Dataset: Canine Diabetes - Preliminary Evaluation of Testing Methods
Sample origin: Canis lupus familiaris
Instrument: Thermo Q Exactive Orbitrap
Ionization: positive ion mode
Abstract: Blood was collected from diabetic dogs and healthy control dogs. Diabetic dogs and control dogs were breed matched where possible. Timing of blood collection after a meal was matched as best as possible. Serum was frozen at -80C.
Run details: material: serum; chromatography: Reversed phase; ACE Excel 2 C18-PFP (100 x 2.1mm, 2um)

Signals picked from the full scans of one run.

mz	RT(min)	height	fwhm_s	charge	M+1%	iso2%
776.5718	12.35	1.8e5	9	-	-	-
327.0070	12.36	2.4e5	3	-	-	-
587.9245	12.37	2.0e5	10	-	-	-
89.0081	12.38	4.0e5	2	-	-	-
102.0062	12.38	1.8e5	7	-	-	-
149.0230	12.40	1.7e5	3	-	-	-
354.2840	12.40	1.1e6	2	1	17	4
177.0542	12.40	7.1e5	2	1	10	-
223.0959	12.40	6.7e5	2	1	13	-
272.2576	12.42	1.7e5	3	1	24	-
565.4096	12.42	3.6e5	8	-	-	-
89.5066	12.43	1.4e6	4	-	-	-
99.0138	12.43	2.0e5	8	-	-	-
544.3385	12.43	2.7e5	6	1	33	-
191.1425	12.44	8.2e5	2	1	13	-
470.3497	12.44	4.4e5	9	2	47	-
461.8362	12.44	1.7e5	10	-	-	-
565.9112	12.45	2.2e5	8	2	39	-
89.0081	12.46	4.1e5	2	-	-	-
732.5456	12.46	1.8e5	9	1	33	-
70.0124	12.46	3.6e5	8	-	-	-
660.4699	12.46	1.9e5	8	2	68	-
99.0137	12.46	1.9e5	3	-	-	-
82.0221	12.47	3.4e5	21	-	-	-
256.2262	12.49	3.6e5	14	-	-	-
543.3963	12.49	3.5e5	10	2	71	-
638.4573	12.49	2.3e5	11	2	63	-
89.0080	12.50	4.2e5	3	-	-	-
99.0137	12.50	2.1e5	9	-	-	-
91.0084	12.50	1.9e5	42	-	-	-
407.3004	12.52	7.2e5	3	1	26	-
448.3364	12.52	3.4e5	9	1	19	-
520.3385	12.52	2.3e5	8	1	33	-
419.2996	12.52	1.9e5	2	1	30	-
534.8833	12.52	1.8e5	8	2	60	-
228.1194	12.53	1.2e6	2	2	32	-
768.5363	12.53	4.5e5	2	1	51	15
236.1056	12.53	2.1e5	2	2	33	-
258.6165	12.53	2.0e5	2	2	32	-
773.4917	12.53	4.9e5	2	1	47	13
257.6189	12.53	4.5e5	2	2	25	-
616.4436	12.54	2.4e5	10	-	-	-
448.8381	12.54	1.8e5	7	-	-	-
468.3074	12.55	1.9e5	3	-	-	-
89.0080	12.55	4.3e5	1	-	-	-
209.1530	12.56	7.5e5	2	1	13	-
111.1164	12.56	4.3e5	2	1	9	-
217.1792	12.56	2.1e5	3	1	14	-
199.1687	12.57	7.6e5	3	1	14	-
193.1219	12.57	2.1e5	2	1	14	-
278.2082	12.57	3.3e5	4	-	-	-
521.3829	12.57	3.3e5	9	2	58	-
512.8704	12.58	1.8e5	7	-	-	-
92.5031	12.58	1.7e5	4	-	-	-
179.1062	12.60	1.3e6	3	1	11	-
89.0081	12.60	4.6e5	5	-	-	-
70.0124	12.60	3.3e5	6	-	-	-
594.4309	12.63	2.5e5	9	-	-	-
219.1122	12.63	1.9e5	2	-	-	-
70.0124	12.64	3.1e5	6	-	-	-
426.3231	12.64	1.8e5	9	-	-	-
250.1768	12.64	1.7e5	33	-	-	-
490.8570	12.65	1.7e5	8	-	-	-
92.5031	12.66	1.8e5	1	-	-	-
290.2081	12.66	3.1e5	2	1	19	-
268.2262	12.67	2.4e5	2	1	16	-
217.1036	12.67	1.8e5	2	2	22	-
499.3706	12.68	3.2e5	9	2	56	-
180.1014	12.69	2.3e5	2	-	-	-
89.0081	12.69	4.9e5	2	-	-	-
219.1948	12.69	1.8e5	3	-	-	-
299.2571	12.69	1.8e5	2	1	23	-
89.0080	12.71	4.5e5	1	-	-	-
572.4171	12.72	2.5e5	9	2	62	-
91.0084	12.73	2.0e5	8	-	-	-
92.5031	12.73	1.7e5	2	-	-	-
89.0080	12.73	4.7e5	1	-	-	-
197.1530	12.76	1.8e5	3	-	-	-
208.0982	12.76	1.1e6	2	2	24	-
437.1921	12.76	3.4e5	3	1	27	-
299.2570	12.77	3.0e5	2	1	22	-
281.2465	12.77	2.5e5	2	1	19	-
477.3572	12.77	2.5e5	10	-	-	-
219.1374	12.77	1.7e5	2	2	24	-
89.0081	12.78	5.4e5	3	-	-	-
494.3229	12.79	1.0e6	3	1	29	-
266.6381	12.79	2.1e5	3	2	27	-
197.5363	12.79	2.1e5	2	2	27	-
89.0080	12.80	5.0e5	1	-	-	-
92.5031	12.81	1.7e5	3	-	-	-
89.0081	12.82	5.1e5	2	-	-	-
192.1034	12.82	2.4e5	2	2	29	-
550.4051	12.83	2.2e5	10	-	-	-
227.1998	12.85	2.1e5	2	-	-	-
89.0080	12.87	5.6e5	1	-	-	-
110.9893	12.88	1.8e5	2	-	-	-
455.3443	12.88	1.8e5	10	-	-	-
251.1633	12.89	2.2e5	2	1	17	-
91.0084	12.89	2.3e5	9	-	-	-
294.2630	12.89	1.9e5	2	1	20	-
